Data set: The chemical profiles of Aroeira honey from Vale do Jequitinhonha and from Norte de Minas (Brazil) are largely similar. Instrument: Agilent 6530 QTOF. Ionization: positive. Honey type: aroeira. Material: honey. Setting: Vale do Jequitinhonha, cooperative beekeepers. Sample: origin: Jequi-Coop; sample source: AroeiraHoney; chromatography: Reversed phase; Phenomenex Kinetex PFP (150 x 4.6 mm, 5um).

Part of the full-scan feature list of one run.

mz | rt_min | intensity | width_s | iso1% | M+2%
194.120 | 6.71 | 1.4e3 | 4 | - | -
529.201 | 6.71 | 1.3e3 | 5 | - | -
109.029 | 6.71 | 1.2e3 | 9 | - | -
124.076 | 6.71 | 1.1e3 | 5 | - | -
202.107 | 6.72 | 3.5e3 | 4 | - | -
184.096 | 6.73 | 2.5e3 | 5 | - | -
254.139 | 6.73 | 2.4e3 | 4 | 24 | -
258.066 | 6.73 | 1.1e3 | 4 | - | -
156.139 | 6.73 | 3.3e3 | 5 | - | -
297.238 | 6.74 | 2.1e3 | 4 | - | -
202.142 | 6.74 | 1.5e3 | 6 | - | -
301.196 | 6.74 | 1.5e3 | 5 | - | -
123.116 | 6.74 | 1.3e3 | 6 | - | -
389.179 | 6.76 | 4.3e3 | 4 | 18 | -
426.178 | 6.76 | 1.0e3 | 3 | - | -
425.180 | 6.77 | 3.4e3 | 5 | - | -
446.201 | 6.77 | 1.6e3 | 5 | - | -
255.267 | 6.77 | 1.2e3 | 5 | - | -
138.964 | 6.77 | 1.1e3 | 7 | - | -
166.958 | 6.78 | 1.1e3 | 10 | - | -
138.092 | 6.78 | 1.1e3 | 12 | - | -
190.086 | 6.79 | 1.3e3 | 12 | - | -
273.185 | 6.79 | 1.2e3 | 10 | - | -
141.959 | 6.80 | 1.5e3 | 10 | - | -
230.130 | 6.81 | 1.7e3 | 4 | - | -
134.097 | 6.81 | 1.3e3 | 7 | - | -
279.158 | 6.82 | 1.4e3 | 6 | - | -
110.071 | 6.83 | 4.1e3 | 4 | - | -
244.943 | 6.83 | 1.6e3 | 20 | - | -
156.077 | 6.83 | 1.3e3 | 5 | - | -
125.023 | 6.84 | 2.9e3 | 6 | - | -
152.903 | 6.84 | 1.5e3 | 19 | - | -
152.981 | 6.84 | 1.3e3 | 18 | - | -
262.107 | 6.84 | 1.3e3 | 7 | - | -
153.138 | 6.85 | 1.4e3 | 14 | - | -
173.107 | 6.86 | 2.5e3 | 4 | - | -
234.113 | 6.86 | 1.4e3 | 9 | - | -
134.060 | 6.86 | 1.4e3 | 3 | - | -
223.062 | 6.86 | 1.1e3 | 6 | - | -
132.044 | 6.87 | 3.9e3 | 12 | - | -
191.117 | 6.87 | 2.7e3 | 4 | - | -
157.077 | 6.87 | 1.4e3 | 5 | - | -
140.957 | 6.87 | 1.4e3 | 4 | - | -
126.948 | 6.87 | 1.2e3 | 28 | - | -
284.149 | 6.88 | 4.1e3 | 4 | - | -
221.092 | 6.88 | 3.9e3 | 12 | - | -
389.131 | 6.88 | 1.6e3 | 3 | - | -
227.126 | 6.88 | 1.4e3 | 8 | - | -
247.109 | 6.88 | 1.3e3 | 2 | - | -
230.081 | 6.88 | 1.3e3 | 5 | - | -
158.060 | 6.89 | 3.8e3 | 13 | - | -
298.129 | 6.89 | 3.4e3 | 7 | - | -
192.066 | 6.89 | 2.1e3 | 3 | - | -
205.097 | 6.89 | 2.0e3 | 4 | - | -
188.070 | 6.89 | 1.8e3 | 4 | - | -
109.027 | 6.89 | 1.1e3 | 5 | - | -
148.039 | 6.89 | 1.1e3 | 6 | - | -
146.059 | 6.89 | 2.5e3 | 5 | - | -
174.055 | 6.89 | 1.7e3 | 5 | - | -
217.105 | 6.90 | 4.5e3 | 25 | - | -
121.029 | 6.90 | 3.3e3 | 8 | - | -
118.065 | 6.90 | 1.5e3 | 7 | - | -
245.080 | 6.91 | 1.5e3 | 3 | - | -
271.204 | 6.91 | 1.4e3 | 8 | - | -
261.042 | 6.91 | 1.3e3 | 4 | - | -
924.013 | 6.91 | 1.3e3 | 8 | - | -
262.142 | 6.91 | 1.3e3 | 4 | - | -
303.147 | 6.91 | 1.2e3 | 7 | - | -
156.139 | 6.92 | 2.0e3 | 4 | - | -
107.073 | 6.92 | 1.7e3 | 11 | - | -
325.271 | 6.92 | 1.4e3 | 23 | - | -
120.953 | 6.93 | 1.5e3 | 17 | - | -
137.060 | 6.93 | 1.3e3 | 4 | - | -
341.121 | 6.94 | 1.3e3 | 4 | - | -
311.077 | 6.94 | 1.2e3 | 5 | - | -
265.023 | 6.95 | 1.7e3 | 24 | - | -
194.117 | 6.95 | 1.5e3 | 19 | - | -
216.125 | 6.95 | 1.3e3 | 9 | - | -
309.124 | 6.95 | 1.0e3 | 5 | - | -
110.070 | 6.95 | 1.5e3 | 18 | - | -
204.101 | 6.95 | 1.5e3 | 4 | - | -
137.964 | 6.95 | 1.4e3 | 15 | - | -
250.106 | 6.96 | 1.5e3 | 4 | - | -
204.064 | 6.96 | 1.3e3 | 6 | - | -
140.959 | 6.96 | 1.3e3 | 8 | - | -
179.070 | 6.99 | 1.5e3 | 21 | - | -
441.298 | 6.99 | 1.3e3 | 33 | - | -
166.959 | 6.99 | 1.1e3 | 13 | - | -
127.036 | 7.00 | 1.4e3 | 5 | - | -
529.155 | 7.00 | 1.4e3 | 4 | - | -
109.102 | 7.00 | 1.4e3 | 5 | - | -
176.089 | 7.01 | 1.1e3 | 3 | - | -
116.071 | 7.02 | 1.9e3 | 7 | - | -
126.968 | 7.02 | 1.4e3 | 11 | - | -
244.942 | 7.03 | 2.0e3 | 8 | - | -
227.125 | 7.03 | 1.2e3 | 6 | - | -
252.122 | 7.04 | 1.0e3 | 5 | - | -
393.298 | 7.05 | 3.2e3 | 22 | - | -
206.119 | 7.05 | 1.3e3 | 6 | - | -
353.300 | 7.05 | 1.1e3 | 4 | - | -
